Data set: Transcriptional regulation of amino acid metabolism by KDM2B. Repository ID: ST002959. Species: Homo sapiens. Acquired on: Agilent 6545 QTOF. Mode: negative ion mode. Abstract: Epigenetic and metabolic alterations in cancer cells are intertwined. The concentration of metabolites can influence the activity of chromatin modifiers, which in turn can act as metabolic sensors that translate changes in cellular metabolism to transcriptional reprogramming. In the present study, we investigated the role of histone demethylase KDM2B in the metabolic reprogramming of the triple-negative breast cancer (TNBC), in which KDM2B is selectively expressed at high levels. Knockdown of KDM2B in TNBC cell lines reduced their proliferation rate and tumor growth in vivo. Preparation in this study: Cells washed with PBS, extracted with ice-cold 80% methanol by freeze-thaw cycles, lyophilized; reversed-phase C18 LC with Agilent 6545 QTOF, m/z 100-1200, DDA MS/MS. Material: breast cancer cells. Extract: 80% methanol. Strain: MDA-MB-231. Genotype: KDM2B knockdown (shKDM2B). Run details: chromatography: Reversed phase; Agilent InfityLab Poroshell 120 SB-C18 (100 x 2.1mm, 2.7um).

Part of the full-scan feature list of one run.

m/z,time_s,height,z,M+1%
233.1539,5,5.6e4,1,22
207.8360,24,1.1e5,-,-
135.0286,38,2.4e5,-,-
151.0598,38,4.1e4,-,-
207.9306,39,1.1e5,-,-
207.8360,40,1.2e5,-,-
207.9306,46,9.9e4,-,-
207.9305,54,1.0e5,-,-
409.2666,55,7.3e4,1,19
174.0445,56,7.8e4,-,-
178.9768,56,3.5e5,-,-
644.2753,56,3.2e5,1,26
206.9720,56,2.3e5,-,-
352.2093,56,1.8e5,1,17
626.2653,56,1.5e5,1,29
342.1795,56,7.8e4,1,12
634.2457,56,6.5e4,1,27
658.2896,56,4.4e4,1,27
222.9839,57,7.1e4,-,-
166.9232,58,1.8e5,-,-
138.9197,58,1.3e5,1,15
289.0582,58,9.8e4,1,7
210.9491,59,5.4e4,-,-
191.9452,59,5.3e4,-,-
418.8946,59,3.6e5,1,20
278.9071,59,3.5e5,1,14
234.9769,59,2.2e5,-,-
302.9692,59,1.4e5,1,28
200.9186,59,1.2e5,-,-
189.9886,59,1.2e5,-,-
318.9463,59,1.1e5,1,15
156.9285,59,9.1e4,-,-
249.0100,59,9.1e4,-,-
122.9506,59,7.2e4,-,-
292.9295,59,6.8e4,-,-
254.8978,59,6.8e4,-,-
322.9411,59,6.4e4,1,32
152.9430,59,5.7e4,-,-
294.8852,59,4.9e4,-,-
408.8642,59,4.4e4,-,-
694.2385,59,4.3e4,1,27
406.9093,59,4.2e4,-,-
473.9254,59,4.0e4,-,-
434.8706,59,3.7e4,-,-
270.8761,59,3.7e4,-,-
516.8975,60,2.9e5,1,44
146.9599,60,2.2e5,-,-
500.9200,60,1.7e5,-,-
244.9632,60,1.6e5,1,27
532.8751,60,1.5e5,1,24
312.9031,60,1.4e5,1,14
154.9316,60,1.4e5,-,-
392.8873,60,1.3e5,1,35
376.9101,60,1.1e5,-,-
501.9213,60,9.4e4,-,-
378.9075,60,8.8e4,1,33
134.8737,60,8.5e4,-,-
180.8607,60,8.4e4,-,-
186.9722,60,8.0e4,-,-
502.9171,60,7.6e4,-,-
276.9537,60,7.6e4,-,-
332.9798,60,7.3e4,1,31
316.8977,60,7.0e4,-,-
328.8800,60,6.8e4,-,-
348.9577,60,6.3e4,-,-
390.9344,60,5.6e4,-,-
377.9115,60,5.6e4,-,-
176.8250,60,4.8e4,-,-
252.9009,60,4.8e4,-,-
474.9223,60,4.8e4,-,-
225.8968,60,4.5e4,-,-
503.9192,60,4.3e4,-,-
488.9024,60,4.1e4,-,-
442.8607,60,3.8e4,-,-
548.8517,60,3.8e4,-,-
506.8682,60,3.7e4,-,-
198.9219,61,1.9e5,-,-
136.8709,61,1.2e5,-,-
163.0409,61,7.4e4,-,-
597.1505,61,6.3e4,-,-
606.8780,61,1.8e5,-,-
121.0280,61,1.4e5,-,-
372.9016,61,1.2e5,-,-
612.8963,62,3.3e5,-,-
560.8854,62,2.8e5,-,-
240.9936,62,1.6e5,-,-
374.9064,63,2.9e5,-,-
442.8939,63,2.7e5,-,-
392.9518,63,2.2e5,-,-
578.8699,63,2.0e5,-,-
510.8809,63,1.9e5,-,-
308.9810,63,1.8e5,-,-
772.8656,63,1.4e5,-,-
744.8636,63,8.8e4,1,76
462.8775,63,4.1e4,-,-
755.8567,63,3.5e5,-,-
645.8875,63,3.5e5,-,-
789.8520,63,3.3e5,-,-
857.8394,63,3.0e5,-,-
786.8440,63,2.9e5,1,49
906.8407,63,2.8e5,-,-
748.3709,63,2.4e5,2,75
714.3778,63,2.4e5,-,-
653.8753,63,2.3e5,-,-
782.3627,63,2.2e5,-,-
611.8934,63,1.8e5,-,-
680.3808,63,1.8e5,-,-
974.8272,63,1.4e5,-,-
646.8572,63,1.3e5,-,-
756.3567,63,1.2e5,-,-
810.8398,63,8.7e4,-,-
823.8435,64,2.6e5,-,-
754.8839,64,2.5e5,-,-
895.8418,64,2.4e5,-,-
767.3567,64,2.2e5,2,56
835.8426,64,1.5e5,-,-
665.8733,64,1.2e5,-,-
637.8970,64,1.2e5,-,-
695.8574,64,1.0e5,-,-
763.8445,64,9.1e4,-,-
828.3579,64,8.8e4,-,-
841.8587,64,8.0e4,-,-
402.8827,65,3.0e5,-,-
128.9582,65,2.0e5,-,-
172.9402,67,3.6e5,-,-
148.9487,67,7.5e4,-,-
308.8017,67,2.0e5,-,-
250.8426,67,1.3e5,-,-
409.7442,68,3.0e5,-,-
467.7026,68,2.8e5,-,-
585.6166,68,2.6e5,-,-
555.6380,68,2.5e5,-,-
615.5935,68,2.5e5,-,-
706.5754,68,2.4e5,-,-
447.7089,68,2.1e5,-,-
505.6668,68,2.0e5,-,-
595.6008,69,1.3e5,-,-
436.7171,69,1.2e5,-,-
673.5526,69,1.1e5,-,-
138.9196,69,1.8e5,-,-
407.7137,69,1.8e5,-,-
477.6858,69,1.8e5,-,-
633.5581,69,1.7e5,-,-
721.4938,69,1.5e5,-,-
836.4210,69,1.5e5,-,-
425.7115,69,1.4e5,-,-
140.9168,69,1.1e5,-,-
660.5481,70,2.8e5,-,-
495.6503,70,2.1e5,-,-
609.5710,70,2.0e5,-,-
778.4577,70,2.0e5,1,54
569.5772,70,1.9e5,-,-
483.6698,70,1.7e5,-,-
463.6754,70,1.6e5,-,-
668.5257,70,1.2e5,-,-
684.5411,71,2.9e5,-,-
380.7408,71,2.8e5,-,-
804.4524,71,2.7e5,-,-
581.5911,71,2.5e5,-,-
521.6336,71,2.5e5,-,-
802.4547,71,2.4e5,-,-
649.5256,71,2.4e5,-,-
691.5162,71,2.3e5,-,-
540.6386,71,2.3e5,-,-
565.6239,71,2.3e5,-,-
351.7607,71,2.1e5,-,-
696.4759,71,1.9e5,-,-
641.5459,71,1.9e5,-,-
777.4548,71,1.8e5,-,-
424.7183,71,1.6e5,-,-
834.4169,71,1.5e5,-,-
670.5238,71,1.1e5,-,-
413.7368,71,9.5e4,-,-
718.5035,71,3.5e5,1,57
790.4306,71,3.5e5,-,-
553.6107,71,3.5e5,-,-
542.6300,71,3.5e5,-,-
680.5025,71,3.4e5,-,-
552.6115,71,3.4e5,-,-
168.8564,71,3.4e5,-,-
636.5202,71,3.4e5,-,-
379.7424,71,3.3e5,-,-
634.5237,71,3.3e5,-,-
591.5689,71,3.2e5,-,-
405.7166,71,3.1e5,-,-
600.5923,71,3.0e5,-,-
575.6015,71,3.0e5,-,-
674.5112,71,2.9e5,-,-
601.5853,71,2.9e5,-,-
523.6314,71,2.9e5,-,-
582.6199,71,2.8e5,-,-
694.4805,71,2.8e5,-,-
589.5731,71,2.7e5,-,-
492.6551,71,2.7e5,-,-
627.5354,71,2.6e5,-,-
611.5669,71,2.5e5,-,-
692.4836,71,2.4e5,-,-
610.5699,71,2.4e5,-,-
662.5426,71,2.3e5,-,-
762.4867,71,2.2e5,-,-
700.5347,71,2.2e5,-,-
639.5471,71,2.1e5,-,-
631.5621,71,2.1e5,-,-
661.5390,71,2.0e5,-,-
583.5877,71,1.9e5,-,-
854.4252,71,1.9e5,-,-
814.3903,71,1.9e5,-,-
760.4907,71,1.8e5,-,-
728.4838,71,1.8e5,-,-
734.4697,71,1.7e5,-,-
672.5510,71,1.7e5,-,-
818.4494,71,1.7e5,-,-
722.4994,71,1.7e5,-,-
647.5313,71,1.6e5,-,-
749.4733,71,1.6e5,-,-
571.6064,71,1.6e5,-,-
758.4921,71,1.6e5,-,-
747.4785,71,1.6e5,-,-
669.5267,71,1.5e5,-,-
736.4675,71,1.5e5,1,67
547.6210,71,1.5e5,-,-
776.4622,71,1.5e5,-,-
548.6412,71,1.5e5,-,-
378.8932,71,1.5e5,-,-
489.6612,71,1.4e5,-,-
593.6040,71,1.2e5,-,-
689.5187,71,1.2e5,-,-
856.4239,71,1.1e5,-,-
494.8111,72,3.6e5,-,-
369.7487,72,3.5e5,-,-
451.8667,72,3.4e5,-,-
465.6962,72,1.5e5,-,-
437.7154,72,1.4e5,-,-
415.7970,72,1.2e5,-,-
399.8626,73,3.5e5,-,-
183.0347,73,3.4e5,-,-
135.8934,73,3.4e5,-,-
335.9498,73,3.3e5,-,-
297.8831,73,3.1e5,-,-
513.8677,73,2.8e5,-,-
357.8385,73,2.8e5,-,-
343.9002,73,2.5e5,-,-
319.9217,73,2.4e5,-,-
459.8190,73,2.3e5,-,-
239.9241,73,2.3e5,-,-
449.8704,73,2.1e5,-,-
440.8936,73,2.1e5,-,-
241.9213,73,1.7e5,-,-
131.0449,73,1.3e5,-,-
380.9381,74,3.5e5,-,-
397.9505,74,3.2e5,-,-
414.7837,74,3.1e5,-,-
382.9348,74,2.8e5,-,-
301.9248,74,2.7e5,-,-
277.9910,74,2.3e5,-,-
176.0084,74,2.1e5,-,-
321.9187,74,2.1e5,-,-
521.8173,74,1.8e5,-,-
175.0236,74,1.7e5,-,-
469.9890,74,1.5e5,-,-
439.8810,74,1.3e5,-,-
435.9714,74,3.6e5,-,-
457.9539,74,3.6e5,-,-
228.8604,74,3.6e5,-,-
405.9004,74,3.6e5,-,-
392.9498,74,3.5e5,-,-
354.0723,74,3.4e5,-,-
383.9190,74,3.4e5,-,-
465.9032,74,3.2e5,-,-
367.1050,74,3.2e5,-,-
342.8739,74,3.1e5,-,-
230.8578,74,2.9e5,-,-
373.9708,74,2.8e5,-,-
563.8805,74,2.5e5,-,-
294.0692,74,2.5e5,-,-
221.9833,74,2.5e5,-,-
339.9910,74,2.5e5,-,-
515.9125,74,2.4e5,-,-
214.0481,74,2.3e5,-,-
442.9382,74,2.2e5,-,-
251.9888,74,2.2e5,-,-
501.8812,74,2.1e5,-,-
632.7187,74,2.0e5,-,-
362.9982,74,2.0e5,-,-
395.0957,74,1.8e5,-,-
466.7346,74,1.8e5,-,-
189.0340,74,1.8e5,-,-
399.9943,74,1.8e5,-,-
476.7832,74,1.8e5,-,-
534.7422,74,1.7e5,-,-
189.9878,74,1.7e5,-,-
350.0311,74,1.7e5,-,-
585.8664,74,1.7e5,-,-
375.9680,74,1.6e5,-,-
517.9092,74,1.6e5,-,-
325.1248,74,1.6e5,-,-
356.8247,74,1.6e5,-,-
575.8678,74,1.5e5,-,-
119.0336,74,1.4e5,-,-
306.9683,74,1.2e5,-,-
636.7610,74,1.2e5,-,-
493.9305,74,1.1e5,-,-
654.7020,74,1.0e5,-,-
690.6785,74,9.8e4,-,-
163.0235,74,9.1e4,-,-
190.9041,74,8.7e4,-,-
286.0597,75,3.5e5,-,-
272.9910,75,3.1e5,-,-
207.0438,75,2.8e5,-,-
630.7225,75,2.7e5,-,-
516.8021,75,2.5e5,-,-
225.0610,75,2.5e5,-,-
136.0319,75,2.4e5,-,-
468.7784,75,2.4e5,-,-
172.8982,75,2.4e5,-,-
325.9605,75,2.3e5,-,-
625.8821,75,2.3e5,-,-
497.9714,75,2.3e5,-,-
516.9503,75,2.1e5,-,-
365.0732,75,2.0e5,-,-
527.9041,75,1.9e5,-,-
345.0886,75,1.8e5,-,-
519.9541,75,1.8e5,-,-
512.9088,75,1.7e5,-,-
656.7465,75,1.7e5,-,-
574.9099,75,1.5e5,-,-
318.0418,75,1.4e5,-,-
596.7429,75,1.4e5,-,-
284.9159,75,1.3e5,-,-
754.7223,75,1.2e5,-,-
109.9999,75,1.2e5,-,-
258.8731,75,1.2e5,-,-
525.0502,75,1.1e5,-,-
531.9894,75,8.0e4,-,-
375.0093,75,7.5e4,-,-
423.8247,75,7.5e4,-,-
405.0913,76,3.0e5,-,-
247.0565,76,3.0e5,-,-
430.8223,76,2.5e5,-,-
474.7869,76,2.4e5,-,-
492.8235,76,2.2e5,-,-
427.0729,76,2.1e5,-,-
316.9096,76,1.6e5,-,-
536.7869,76,1.3e5,-,-
412.0310,76,1.2e5,-,-
374.8608,76,1.2e5,-,-
824.0095,76,1.1e5,-,-
433.7940,76,1.0e5,-,-
511.4509,76,9.9e4,-,-
571.4311,76,8.5e4,-,-
538.7847,76,7.2e4,-,-
403.7930,76,6.7e4,-,-
157.0355,76,2.7e5,-,-
406.0752,76,2.4e5,-,-
366.0574,76,2.2e5,-,-
212.0227,76,1.9e5,-,-
692.7220,76,1.7e5,-,-
428.0578,76,1.6e5,-,-
282.0648,76,1.3e5,-,-
543.9509,76,1.1e5,-,-
542.4516,76,1.1e5,-,-
694.7190,76,1.0e5,-,-
845.9903,76,9.6e4,-,-
260.0883,76,9.3e4,-,-
485.0321,76,8.4e4,-,-
259.8080,76,7.5e4,-,-
379.0830,76,6.8e4,-,-
121.9903,76,6.4e4,-,-
304.9444,76,6.0e4,-,-
525.9156,77,2.1e5,-,-
445.9758,77,1.9e5,-,-
467.9567,77,1.7e5,-,-
704.0516,77,1.2e5,-,-
523.0769,77,1.1e5,-,-
503.9348,77,9.6e4,-,-
867.9736,77,9.4e4,-,-
579.8320,77,8.9e4,-,-
264.1088,77,6.3e4,-,-
445.0527,77,5.4e4,-,-
233.0777,78,3.2e5,-,-
463.9154,78,3.0e5,-,-
300.0490,78,2.6e5,-,-
285.9977,78,2.5e5,-,-
203.0662,78,2.1e5,-,-
465.9137,78,2.1e5,-,-
377.0854,78,2.0e5,-,-
521.8735,78,2.0e5,-,-
122.9743,78,1.9e5,-,-
461.8728,78,1.8e5,-,-
581.8303,78,1.6e5,-,-
523.8705,78,1.6e5,-,-
643.8262,78,9.4e4,-,-
330.0497,78,8.9e4,-,-
267.9629,78,7.8e4,-,-
486.0174,78,7.3e4,-,-
309.9769,78,7.3e4,-,-
481.4501,78,5.9e4,-,-
585.0780,78,5.5e4,-,-
701.7888,78,5.4e4,-,-
343.9559,78,3.4e5,-,-
